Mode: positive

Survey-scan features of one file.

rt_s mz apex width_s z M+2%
892 480.449 1.6e1 8 - -
892 508.498 1.3e1 5 - -
892 578.572 1.1e1 5 - -
892 541.195 9.1e0 3 - -
892 102.507 7.2e0 5 - -
892 103.959 7.1e0 4 - -
893 540.523 7.1e0 5 - -
893 581.583 6.6e0 4 - -
894 102.130 1.1e1 8 - -
894 447.252 3.1e1 4 - -
894 566.580 2.0e1 9 - -
894 526.521 1.3e1 4 - -
894 619.606 7.1e0 4 - -
894 464.428 4.1e0 3 - -
895 125.972 1.3e1 4 - -
895 453.788 2.4e1 4 - -
895 440.422 6.1e0 3 - -
896 117.962 1.8e1 8 - -
896 156.989 1.5e1 5 - -
896 646.628 1.1e1 9 - -
896 137.964 2.0e1 5 - -
896 562.532 1.7e1 8 - -
896 632.611 1.0e1 5 - -
897 520.478 1.5e1 9 - -
897 582.593 1.1e1 4 - -
897 178.999 1.0e1 5 - -
897 180.962 4.1e0 4 - -
897 541.209 1.5e1 5 - -
898 566.576 1.7e1 5 - -
898 636.646 1.1e1 5 - -
898 113.971 1.8e1 4 - -
898 187.980 1.0e1 5 - -
898 207.022 9.1e0 5 - -
898 341.907 5.1e0 5 - -
899 286.911 3.0e1 11 - -
899 538.518 1.3e1 4 - -
899 579.578 1.1e1 7 - -
899 124.967 1.2e1 7 - -
900 467.291 1.2e1 2 - -
900 131.535 9.1e0 9 - -
900 138.979 2.8e1 10 - -
900 137.968 1.5e1 5 - -
900 113.521 1.1e1 3 - -
901 302.899 1.2e1 3 - -
901 672.658 9.1e0 5 - -
901 241.887 3.2e1 4 - -
901 494.478 1.4e1 5 - -
901 639.141 1.2e1 6 - -
901 582.610 1.2e1 5 - -
901 539.543 8.1e0 5 - -
901 157.080 6.6e0 3 - -
902 138.976 2.6e1 5 - -
902 114.015 2.3e1 4 - -
902 156.996 1.6e1 4 - -
902 183.961 1.4e1 4 - -
902 537.520 7.1e0 5 - -
902 648.650 1.6e1 5 - -
902 124.087 7.1e0 4 - -
902 105.963 6.9e0 4 - -
902 325.926 5.1e0 5 - -
903 154.971 1.9e1 8 - -
903 568.581 1.6e1 4 - -
903 178.988 1.3e1 5 - -
903 287.905 1.3e1 5 - -
903 562.530 2.0e1 7 - -
903 484.501 1.4e1 6 - -
903 618.594 1.2e1 5 - -
903 110.517 6.1e0 5 - -
904 466.424 1.2e1 5 - -
904 654.336 6.5e0 4 - -
904 538.536 2.3e1 7 - -
904 552.556 1.8e1 9 - -
904 185.991 1.3e1 3 - -
904 167.985 1.3e1 6 - -
904 111.957 1.2e1 4 - -
905 156.993 2.1e1 10 - -
905 100.960 2.1e1 11 - -
905 534.505 1.9e1 4 - -
905 480.465 1.3e1 10 - -
905 240.895 1.3e1 5 - -
905 109.522 1.3e1 7 - -
905 182.192 1.2e1 5 - -
905 108.965 6.1e0 5 - -
905 102.131 1.6e1 4 - -
905 576.566 1.4e1 4 - -
906 510.509 2.0e1 10 - -
906 101.966 1.3e1 9 - -
906 300.894 9.4e0 6 - -
906 112.578 5.1e0 6 - -
906 113.518 1.8e1 13 - -
906 506.485 1.4e1 4 - -
907 256.913 2.5e1 5 - -
907 548.533 2.4e1 4 - -
907 163.997 1.3e1 11 - -
907 525.532 1.1e1 4 - -
907 169.986 6.4e0 4 - -
907 552.566 2.4e1 2 - -
907 313.272 2.3e1 7 - -
907 550.541 2.3e1 8 - -
907 246.889 1.4e1 5 - -
